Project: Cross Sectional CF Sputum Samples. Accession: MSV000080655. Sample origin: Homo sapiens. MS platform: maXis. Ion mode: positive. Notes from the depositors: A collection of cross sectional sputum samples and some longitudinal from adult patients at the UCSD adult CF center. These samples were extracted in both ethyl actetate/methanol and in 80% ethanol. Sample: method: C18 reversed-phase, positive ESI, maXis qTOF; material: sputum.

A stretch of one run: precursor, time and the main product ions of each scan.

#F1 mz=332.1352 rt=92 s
77.0001 ... 16
80.9930 ... 12
104.9989 ... 62
110.0408 ... 11
120.0302 ... 13
149.0321 ... 100
152.0389 ... 10
234.0628 ... 12
256.0516 ... 11
316.1545 ... 10

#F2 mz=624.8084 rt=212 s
120.0490 ... 39
185.1410 ... 33
213.1430 ... 19
215.1164 ... 20
229.0976 ... 18
233.0815 ... 18
247.0937 ... 100
249.0955 ... 28
487.2596 ... 18
622.0249 ... 40

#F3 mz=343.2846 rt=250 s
85.0611 ... 7
95.0483 ... 15
109.0695 ... 16
134.9752 ... 8
157.0691 ... 8
163.0458 ... 14
183.1505 ... 9
240.2133 ... 100
241.2175 ... 27
242.2176 ... 10

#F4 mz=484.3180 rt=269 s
97.9865 ... 11
119.0541 ... 11
173.1130 ... 11
193.0206 ... 12
225.9583 ... 11
267.1057 ... 12
310.2545 ... 11
338.0887 ... 12
478.2249 ... 11
484.3171 ... 100

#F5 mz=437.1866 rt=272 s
108.9917 ... 8
129.0741 ... 8
141.0151 ... 10
166.0116 ... 8
210.8379 ... 9
241.0849 ... 8
242.9854 ... 8
303.0931 ... 9
304.1046 ... 12
437.1864 ... 100

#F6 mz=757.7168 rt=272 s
86.0587 ... 21
129.0424 ... 14
184.0503 ... 100
185.0509 ... 18
229.0951 ... 29
246.1245 ... 22
250.1435 ... 16
267.1082 ... 15
359.2249 ... 14
530.2578 ... 14

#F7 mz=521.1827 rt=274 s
131.0183 ... 30
184.0476 ... 21
197.0200 ... 33
217.0531 ... 19
224.0716 ... 16
225.0119 ... 17
335.2434 ... 17
449.1222 ... 100
450.1253 ... 32
503.1713 ... 27

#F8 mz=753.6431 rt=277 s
101.0355 ... 5
136.0456 ... 10
187.1199 ... 6
215.1201 ... 6
242.1299 ... 9
337.0910 ... 12
437.1860 ... 100
438.1876 ... 38
439.1934 ... 6
490.2876 ... 8

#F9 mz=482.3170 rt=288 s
84.0078 ... 11
86.0551 ... 14
129.0719 ... 13
130.0261 ... 11
149.1140 ... 11
159.9479 ... 11
184.0491 ... 100
299.2464 ... 11
338.2716 ... 11
385.0870 ... 11

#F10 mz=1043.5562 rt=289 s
337.2619 ... 100
338.2665 ... 25
339.2638 ... 4
494.3142 ... 8
516.2969 ... 10
517.3086 ... 5
518.3076 ... 5
522.2753 ... 50
522.3464 ... 5
523.2798 ... 8

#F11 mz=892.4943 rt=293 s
155.0448 ... 9
184.0511 ... 13
337.2613 ... 100
338.2629 ... 47
339.2630 ... 12
478.2821 ... 32
479.2908 ... 9
520.3289 ... 14
542.3148 ... 8
544.3063 ... 9

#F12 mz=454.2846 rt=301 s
95.0484 ... 16
156.1160 ... 7
239.2165 ... 21
255.0980 ... 8
257.2277 ... 18
275.2413 ... 13
280.2537 ... 10
282.2598 ... 11
313.2603 ... 100
314.2657 ... 15

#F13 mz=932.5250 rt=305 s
184.0487 ... 9
339.2752 ... 16
452.3737 ... 8
459.2401 ... 28
460.2411 ... 9
494.3214 ... 8
497.3448 ... 9
518.3153 ... 100
519.3181 ... 47
520.3350 ... 9

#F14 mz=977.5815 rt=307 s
184.0502 ... 12
313.2592 ... 38
314.2637 ... 11
339.2771 ... 31
340.2786 ... 10
436.2759 ... 27
454.2858 ... 100
455.2870 ... 36
496.3321 ... 34
524.2907 ... 9

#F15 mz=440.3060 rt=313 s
85.0758 ... 12
95.0483 ... 13
98.9487 ... 26
154.9837 ... 18
172.9942 ... 22
266.2662 ... 100
267.2679 ... 30
284.2772 ... 20
285.2874 ... 17
365.2390 ... 12

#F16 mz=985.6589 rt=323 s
184.0483 ... 10
339.2824 ... 5
464.3068 ... 13
506.3121 ... 5
522.3495 ... 100
523.3530 ... 39
523.4158 ... 5
524.3553 ... 10
544.3280 ... 9
570.3488 ... 4

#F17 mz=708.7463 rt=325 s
79.0203 ... 10
184.0503 ... 100
185.0556 ... 14
200.1176 ... 15
382.2595 ... 19
450.3242 ... 11
496.3553 ... 14
705.5718 ... 12
706.5340 ... 16
706.5613 ... 18

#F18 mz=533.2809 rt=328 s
104.0719 ... 11
124.9706 ... 10
176.9668 ... 9
184.0500 ... 100
194.9816 ... 40
339.2766 ... 24
341.2986 ... 7
391.3057 ... 13
441.2219 ... 12
533.2809 ... 13

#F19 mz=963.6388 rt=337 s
184.0503 ... 21
215.1118 ... 12
341.2924 ... 67
464.3053 ... 25
482.3174 ... 100
483.3197 ... 76
526.2952 ... 12
547.3522 ... 20
725.5505 ... 22
754.5163 ... 14

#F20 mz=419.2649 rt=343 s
84.0443 ... 12
97.0303 ... 12
98.9505 ... 12
129.0719 ... 13
135.0838 ... 12
187.0514 ... 13
233.2152 ... 15
285.2552 ... 12
294.1339 ... 13
419.2651 ... 100

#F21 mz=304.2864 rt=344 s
80.0104 ... 21
81.0235 ... 7
148.9850 ... 7
160.0133 ... 6
176.0659 ... 6
243.0568 ... 7
251.9707 ... 6
272.9634 ... 6
302.2666 ... 6
304.2856 ... 100

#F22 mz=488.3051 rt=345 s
109.9906 ... 14
145.9684 ... 19
176.9680 ... 90
194.9793 ... 18
365.2859 ... 27
427.2517 ... 17
428.2444 ... 15
445.2603 ... 100
446.2638 ... 57
447.2719 ... 20

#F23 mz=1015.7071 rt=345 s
104.0722 ... 10
184.0501 ... 7
532.3656 ... 6
546.3416 ... 4
550.3807 ... 100
550.4783 ... 3
551.3843 ... 27
552.3884 ... 7
572.3633 ... 3
725.5568 ... 3

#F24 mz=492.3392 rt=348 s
98.9463 ... 6
154.9828 ... 13
270.2965 ... 7
320.3187 ... 100
320.3645 ... 7
321.3213 ... 27
338.3295 ... 28
339.3325 ... 9
474.3245 ... 8
492.3360 ... 12

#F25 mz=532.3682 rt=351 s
104.0725 ... 43
135.0931 ... 14
184.0507 ... 22
185.9680 ... 15
194.9839 ... 17
233.0666 ... 15
270.2605 ... 26
342.3022 ... 19
473.2927 ... 100
474.2951 ... 30

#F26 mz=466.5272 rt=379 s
66.8989 ... 1
82.9539 ... 1
111.0902 ... 2
112.9676 ... 1
124.0589 ... 1
242.2662 ... 1
243.2706 ... 2
270.3013 ... 3
277.7964 ... 1
466.5275 ... 100

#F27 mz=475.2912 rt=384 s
147.0861 ... 22
148.9973 ... 13
184.1910 ... 13
235.0285 ... 17
251.0285 ... 100
307.0940 ... 73
308.0965 ... 16
309.1108 ... 13
363.1589 ... 30
364.1614 ... 24

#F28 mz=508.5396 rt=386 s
79.0167 ... 5
125.0421 ... 5
137.0670 ... 4
256.2478 ... 11
256.2778 ... 8
284.2912 ... 7
298.3049 ... 5
455.7630 ... 5
456.7142 ... 4
508.5401 ... 100

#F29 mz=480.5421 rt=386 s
96.0202 ... 8
107.0511 ... 7
109.0686 ... 14
137.0972 ... 7
148.0933 ... 11
228.2099 ... 12
241.1970 ... 7
438.9283 ... 9
464.5605 ... 7
480.5415 ... 100

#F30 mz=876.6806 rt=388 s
109.0687 ... 6
146.9539 ... 7
184.0497 ... 100
185.0524 ... 15
816.5926 ... 5
818.6149 ... 11
819.6312 ... 7
873.6553 ... 8
874.6595 ... 19
876.6822 ... 28

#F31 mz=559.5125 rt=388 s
58.0057 ... 9
102.0294 ... 10
104.0683 ... 10
133.0578 ... 9
146.0701 ... 10
227.1615 ... 10
255.2636 ... 10
264.2575 ... 10
288.2582 ... 9
559.5124 ... 100

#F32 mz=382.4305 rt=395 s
139.1090 ... 8
146.0027 ... 8
179.0862 ... 8
186.1958 ... 8
214.2319 ... 16
230.1375 ... 8
251.8853 ... 8
324.3066 ... 10
333.9560 ... 7
382.4311 ... 100

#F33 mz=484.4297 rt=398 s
77.0193 ... 15
84.9898 ... 20
144.0731 ... 31
241.1967 ... 26
254.2642 ... 17
464.5182 ... 21
481.5081 ... 25
481.5453 ... 59
482.5223 ... 100
484.4280 ... 64

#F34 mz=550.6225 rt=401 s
118.0603 ... 5
119.0519 ... 6
134.0252 ... 5
145.0745 ... 5
256.2651 ... 5
274.9378 ... 6
298.3311 ... 5
397.2440 ... 5
471.8559 ... 5
550.6227 ... 100

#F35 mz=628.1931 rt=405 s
167.0277 ... 25
223.0437 ... 71
284.9927 ... 27
285.9956 ... 38
299.0481 ... 45
355.0565 ... 100
356.0584 ... 28
357.0563 ... 33
359.0144 ... 44
371.0876 ... 24

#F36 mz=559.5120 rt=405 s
63.9040 ... 11
156.1065 ... 10
187.1223 ... 9
290.1586 ... 9
300.2381 ... 9
314.2563 ... 9
516.3571 ... 9
556.5917 ... 12
557.5020 ... 14
559.5096 ... 100

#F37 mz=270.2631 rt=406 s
96.0450 ... 13
115.0678 ... 16
131.0289 ... 12
134.0644 ... 12
148.0598 ... 13
172.0658 ... 11
190.1012 ... 11
230.1252 ... 22
231.1278 ... 13
270.2622 ... 100

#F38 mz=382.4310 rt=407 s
111.0820 ... 17
114.0143 ... 11
127.9337 ... 13
146.9801 ... 16
159.0918 ... 14
183.0406 ... 11
214.0316 ... 11
247.1032 ... 11
270.2933 ... 11
382.4303 ... 100

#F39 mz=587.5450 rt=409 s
89.0223 ... 10
235.1840 ... 8
283.2393 ... 10
310.2970 ... 9
443.3463 ... 10
494.9767 ... 12
527.3370 ... 16
529.2887 ... 9
584.3770 ... 8
587.5427 ... 100

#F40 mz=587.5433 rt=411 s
104.0720 ... 9
217.1696 ... 10
254.2545 ... 10
303.1384 ... 9
328.2733 ... 11
480.8242 ... 9
527.3462 ... 20
538.0828 ... 9
551.7115 ... 11
587.5466 ... 100

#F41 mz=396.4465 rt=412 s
53.0441 ... 16
108.0473 ... 17
130.0498 ... 15
134.0647 ... 13
268.2771 ... 15
285.1447 ... 14
377.3516 ... 15
379.3065 ... 13
394.3446 ... 29
396.4474 ... 100

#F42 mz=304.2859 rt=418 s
80.0081 ... 57
91.0222 ... 57
96.0047 ... 57
102.0556 ... 64
107.0132 ... 100
107.0430 ... 68
121.0719 ... 57
204.1512 ... 74
212.2178 ... 57
243.1036 ... 64

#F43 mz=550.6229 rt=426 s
87.0042 ... 6
121.0301 ... 7
133.0532 ... 8
210.1284 ... 6
276.8795 ... 6
298.3380 ... 9
385.1221 ... 6
508.5393 ... 22
535.4803 ... 6
550.6223 ... 100

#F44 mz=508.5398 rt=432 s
102.0609 ... 4
242.2706 ... 3
254.2312 ... 7
256.2473 ... 15
257.2528 ... 5
270.2956 ... 7
284.2780 ... 6
311.3065 ... 4
506.5532 ... 5
508.5427 ... 100

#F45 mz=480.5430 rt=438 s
77.0718 ... 12
132.9639 ... 11
228.2147 ... 10
228.8821 ... 12
240.0691 ... 11
242.2736 ... 10
255.0828 ... 11
256.2426 ... 10
464.5096 ... 10
480.5437 ... 100

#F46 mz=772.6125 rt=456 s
128.0460 ... 16
184.0508 ... 100
185.0521 ... 26
334.1451 ... 13
341.9598 ... 14
355.2737 ... 13
413.9503 ... 13
624.2228 ... 13
688.9352 ... 17
769.5883 ... 13
